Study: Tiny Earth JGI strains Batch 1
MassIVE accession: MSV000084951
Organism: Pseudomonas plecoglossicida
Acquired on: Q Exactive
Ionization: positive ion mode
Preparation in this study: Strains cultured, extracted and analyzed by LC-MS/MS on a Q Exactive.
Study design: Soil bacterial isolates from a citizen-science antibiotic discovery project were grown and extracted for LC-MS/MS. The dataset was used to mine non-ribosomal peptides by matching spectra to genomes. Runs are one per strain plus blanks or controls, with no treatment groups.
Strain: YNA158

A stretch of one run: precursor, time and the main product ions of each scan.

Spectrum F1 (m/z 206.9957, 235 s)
(101.009 66)
(119.019 190)
(132.959 999)
(146.974 91)
(150.969 804)
(161.030 230)
(164.985 58)
(174.969 165)
(179.041 172)
(192.980 374)

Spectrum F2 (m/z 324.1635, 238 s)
(56.050 87)
(70.066 999)
(155.087 35)
(178.091 40)
(183.150 38)
(210.090 200)
(213.088 35)
(229.155 71)
(269.162 39)
(272.136 288)

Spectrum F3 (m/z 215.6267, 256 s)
(84.082 42)
(130.066 159)
(158.061 999)
(159.068 27)

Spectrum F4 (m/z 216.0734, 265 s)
(130.066 149)
(158.061 999)
(159.068 24)

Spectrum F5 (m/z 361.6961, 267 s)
(70.066 999)
(71.069 126)
(86.097 474)
(197.092 73)
(203.103 97)
(217.134 52)
(227.115 72)
(229.155 95)
(263.140 104)
(264.143 200)

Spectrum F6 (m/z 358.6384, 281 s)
(70.066 245)
(98.976 137)
(285.059 166)
(298.108 119)
(299.070 94)
(303.070 129)
(317.082 999)
(327.069 113)
(335.092 448)
(336.127 76)

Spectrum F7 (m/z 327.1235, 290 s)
(70.066 749)
(71.069 126)
(98.976 999)
(116.986 525)
(134.997 188)
(230.159 214)
(255.066 166)
(285.059 496)
(303.069 364)
(313.108 668)

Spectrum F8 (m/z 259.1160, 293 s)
(84.045 266)
(107.050 27)
(120.081 999)
(125.072 34)
(153.066 47)
(186.092 95)
(203.119 23)
(231.114 271)
(259.118 233)

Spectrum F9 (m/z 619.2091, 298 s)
(70.066 35)
(299.070 92)
(317.082 999)
(335.092 438)
(359.070 35)
(359.093 874)
(377.103 197)
(461.502 26)
(468.493 25)
(559.184 34)

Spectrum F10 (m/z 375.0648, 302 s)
(70.066 68)
(72.082 50)
(86.097 21)
(129.103 21)
(209.001 109)
(227.012 24)
(315.043 44)
(333.054 999)
(343.115 159)
(375.065 311)

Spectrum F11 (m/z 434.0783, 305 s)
(70.066 370)
(129.103 46)
(154.074 103)
(177.001 52)
(220.990 355)
(239.001 95)
(268.015 999)
(286.025 295)
(331.050 54)
(374.057 188)

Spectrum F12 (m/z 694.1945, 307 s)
(70.066 82)
(92.048 51)
(220.990 274)
(268.015 999)
(285.718 49)
(286.025 271)
(333.054 151)
(374.057 408)
(375.065 249)
(410.078 66)

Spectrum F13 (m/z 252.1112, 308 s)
(70.066 311)
(84.082 130)
(86.097 152)
(132.959 384)
(136.063 101)
(179.138 95)
(191.972 686)
(209.982 115)
(234.077 291)
(252.114 999)

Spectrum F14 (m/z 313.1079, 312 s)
(70.066 212)
(84.045 25)
(86.097 36)
(91.055 145)
(98.976 804)
(116.987 373)
(134.997 136)
(271.097 74)
(295.097 146)
(313.108 999)

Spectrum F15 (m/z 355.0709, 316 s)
(70.066 243)
(91.058 89)
(98.976 579)
(110.072 109)
(116.987 289)
(285.010 143)
(295.098 108)
(313.108 999)
(331.118 257)
(355.071 110)

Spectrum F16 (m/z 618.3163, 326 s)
(70.066 574)
(94.883 38)
(135.910 37)
(147.077 195)
(184.134 185)
(212.129 255)
(227.103 57)
(244.130 999)
(441.085 45)
(474.581 38)

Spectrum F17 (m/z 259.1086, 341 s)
(70.066 161)
(86.097 104)
(107.050 663)
(120.081 230)
(125.072 520)
(152.059 613)
(153.066 999)
(203.119 113)
(231.113 290)
(259.107 427)

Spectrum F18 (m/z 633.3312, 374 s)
(70.066 552)
(112.087 73)
(183.125 173)
(227.114 125)
(229.155 158)
(245.133 148)
(255.110 157)
(272.136 163)
(616.303 111)
(633.327 999)

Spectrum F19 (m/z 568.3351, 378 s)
(70.066 539)
(130.050 34)
(147.077 269)
(198.149 136)
(205.073 24)
(226.144 235)
(227.103 36)
(244.130 999)
(435.228 21)

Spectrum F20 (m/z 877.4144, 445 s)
(70.066 267)
(104.053 100)
(183.150 40)
(185.092 94)
(211.145 41)
(229.155 999)
(326.209 39)
(360.195 113)
(439.292 33)
(562.290 42)

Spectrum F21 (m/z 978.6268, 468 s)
(70.066 619)
(86.097 178)
(183.150 350)
(211.145 681)
(229.155 298)
(326.208 416)
(330.202 168)
(427.255 437)
(439.294 457)
(540.341 999)

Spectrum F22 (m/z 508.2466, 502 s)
(70.066 999)
(84.081 25)
(86.097 103)
(116.071 129)
(120.082 35)
(132.965 21)
(147.045 28)
(218.118 382)
(246.113 790)

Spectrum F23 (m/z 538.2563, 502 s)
(70.066 999)
(86.097 99)
(116.071 106)
(120.081 45)
(183.150 35)
(197.129 31)
(211.144 43)
(229.156 36)
(248.129 459)
(276.124 671)

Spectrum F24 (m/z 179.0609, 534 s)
(98.976 863)
(104.964 929)
(116.986 423)
(119.020 429)
(122.974 351)
(132.959 976)
(133.035 942)
(146.974 444)
(150.969 999)
(164.985 557)

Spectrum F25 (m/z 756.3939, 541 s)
(70.066 266)
(229.155 146)
(230.159 43)
(435.223 51)
(459.222 98)
(556.276 242)
(595.322 100)
(613.298 156)
(657.323 559)
(756.393 999)

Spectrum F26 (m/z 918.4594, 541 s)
(70.066 897)
(86.097 456)
(183.150 888)
(184.109 115)
(211.145 478)
(212.104 999)
(392.220 778)
(405.214 81)
(603.315 649)
(844.738 82)

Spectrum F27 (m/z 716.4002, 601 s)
(70.066 899)
(86.097 266)
(181.098 152)
(278.151 999)
(296.162 113)
(349.225 122)
(377.219 184)
(391.234 232)
(419.231 136)
(599.321 398)

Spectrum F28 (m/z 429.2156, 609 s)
(70.066 999)
(71.069 121)
(72.082 170)
(169.134 58)
(197.129 70)
(199.108 49)
(263.140 69)
(264.143 43)
(298.177 61)
(397.245 44)

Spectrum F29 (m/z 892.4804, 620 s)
(70.066 999)
(86.097 81)
(116.071 80)
(226.119 121)
(229.155 146)
(326.209 302)
(505.303 80)
(745.408 113)
(879.712 82)
(892.483 540)

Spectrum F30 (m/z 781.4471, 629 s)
(70.066 999)
(86.097 224)
(183.150 760)
(201.124 109)
(211.145 461)
(212.103 859)
(309.157 188)
(342.240 550)
(422.240 117)
(553.337 686)
